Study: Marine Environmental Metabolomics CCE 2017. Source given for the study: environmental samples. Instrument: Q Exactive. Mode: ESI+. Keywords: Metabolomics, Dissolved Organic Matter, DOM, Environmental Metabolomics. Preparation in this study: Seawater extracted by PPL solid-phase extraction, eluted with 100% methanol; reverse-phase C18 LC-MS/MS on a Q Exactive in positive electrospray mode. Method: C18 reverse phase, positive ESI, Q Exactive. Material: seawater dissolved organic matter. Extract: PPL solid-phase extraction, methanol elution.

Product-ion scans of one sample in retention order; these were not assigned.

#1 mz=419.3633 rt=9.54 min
(95.086,6)
(105.070,77)
(117.070,32)
(131.086,39)
(143.086,8)
(145.101,14)
(159.117,6)
(355.300,14)
(384.327,100)
(401.354,32)

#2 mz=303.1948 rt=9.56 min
(95.086,15)
(123.081,12)
(133.101,18)
(151.075,14)
(161.096,13)
(173.096,12)
(207.138,14)
(257.190,11)
(285.184,29)
(303.195,100)

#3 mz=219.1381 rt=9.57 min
(131.085,9)
(133.101,7)
(145.101,7)
(159.117,19)
(173.096,6)
(173.132,13)
(177.091,12)
(201.127,13)
(204.115,8)
(219.138,100)

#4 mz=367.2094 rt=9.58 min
(93.070,7)
(121.101,7)
(123.081,8)
(133.102,10)
(135.081,7)
(145.102,7)
(159.117,8)
(185.133,6)
(287.168,6)
(367.205,100)

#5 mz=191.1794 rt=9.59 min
(83.086,16)
(91.054,10)
(93.070,21)
(105.070,10)
(107.086,43)
(119.086,24)
(121.101,31)
(135.117,100)
(149.133,14)
(191.180,23)

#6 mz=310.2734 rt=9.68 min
(81.070,100)
(86.060,51)
(93.070,15)
(95.086,44)
(105.070,14)
(109.101,23)
(121.101,15)
(133.102,15)
(145.101,16)
(292.263,57)

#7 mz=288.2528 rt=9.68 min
(88.076,53)
(106.086,100)
(227.201,25)
(288.254,11)

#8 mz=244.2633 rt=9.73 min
(83.086,11)
(97.101,10)
(226.253,100)
(244.264,13)

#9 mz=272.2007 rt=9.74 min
(174.128,19)
(195.139,2)
(199.136,14)
(201.085,2)
(212.115,2)
(214.159,35)
(215.167,9)
(237.186,2)
(254.247,2)
(272.200,100)

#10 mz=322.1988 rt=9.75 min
(136.073,100)
(209.114,17)
(304.163,3)
(304.199,5)
(304.233,3)

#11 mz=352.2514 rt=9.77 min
(81.070,12)
(95.086,17)
(97.101,7)
(105.996,8)
(109.101,13)
(124.006,61)
(252.269,17)
(317.211,8)
(334.241,100)
(352.253,33)

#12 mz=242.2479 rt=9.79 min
(81.070,10)
(83.086,7)
(85.101,5)
(95.086,13)
(97.101,3)
(109.101,7)
(111.117,1)
(123.117,2)
(224.237,5)
(242.248,100)

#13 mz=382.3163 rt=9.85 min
(78.944,22)
(81.070,28)
(129.048,50)
(145.043,100)
(341.172,55)
(341.209,32)
(361.347,23)

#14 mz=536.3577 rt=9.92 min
(86.097,3)
(104.107,100)
(132.102,18)
(536.359,80)

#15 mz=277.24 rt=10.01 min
(89.060,7)
(147.044,72)
(165.055,100)
(203.107,21)
(221.118,51)
(259.169,6)

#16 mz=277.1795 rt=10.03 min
(89.060,8)
(147.044,81)
(165.055,100)
(203.106,19)
(221.117,46)
(259.170,11)
(277.179,13)

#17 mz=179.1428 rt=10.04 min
(107.086,6)
(109.065,6)
(121.101,14)
(123.080,14)
(123.117,8)
(133.101,3)
(137.096,5)
(155.975,4)
(161.133,3)
(179.143,100)

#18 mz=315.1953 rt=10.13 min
(173.133,7)
(187.112,100)
(199.112,9)
(213.128,7)
(227.144,8)
(229.195,49)
(241.195,5)
(269.190,12)
(297.184,40)
(315.195,81)

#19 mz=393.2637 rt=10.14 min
(97.065,12)
(109.101,36)
(113.060,10)
(137.096,100)
(153.091,40)
(155.107,13)
(165.128,9)
(183.138,38)
(193.122,18)
(211.133,20)

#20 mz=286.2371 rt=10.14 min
(128.107,44)
(156.102,100)
(174.113,15)
(286.240,5)

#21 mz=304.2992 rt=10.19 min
(80.050,2)
(91.054,43)
(212.237,25)
(304.299,100)

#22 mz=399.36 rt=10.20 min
(85.029,43)
(85.101,3)
(86.032,8)
(95.086,3)
(296.294,100)
(358.151,4)
(381.314,5)

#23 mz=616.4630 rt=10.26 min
(85.101,17)
(87.044,9)
(89.060,100)
(117.091,4)
(133.086,65)
(141.164,3)
(177.112,21)
(221.138,3)
(459.281,5)
(599.439,4)

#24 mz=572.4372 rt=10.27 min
(85.101,19)
(87.044,7)
(89.060,100)
(133.086,70)
(177.112,21)
(221.139,4)
(283.176,3)
(415.254,11)
(447.347,3)
(555.412,6)

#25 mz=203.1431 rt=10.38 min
(119.086,3)
(143.086,1)
(156.094,1)
(157.101,6)
(161.133,3)
(170.109,12)
(185.133,29)
(203.143,100)

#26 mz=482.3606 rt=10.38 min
(86.097,9)
(104.107,100)
(125.000,6)
(184.074,13)
(482.361,18)

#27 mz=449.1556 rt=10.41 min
(283.113,4)
(381.085,8)
(383.098,9)
(403.123,30)
(408.131,5)
(421.135,37)
(426.140,100)
(444.149,22)
(449.156,10)

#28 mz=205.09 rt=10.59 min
(113.964,32)
(121.028,3)
(131.974,15)
(149.024,100)
(154.990,4)

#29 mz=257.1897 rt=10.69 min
(105.070,23)
(123.081,25)
(131.086,45)
(133.101,45)
(135.117,38)
(145.101,34)
(173.133,100)
(201.127,24)
(215.180,28)
(257.190,65)

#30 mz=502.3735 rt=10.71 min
(85.101,24)
(89.060,100)
(121.065,51)
(133.086,76)
(165.091,41)
(177.112,23)
(247.205,22)
(291.231,37)
(359.208,44)
(485.349,28)
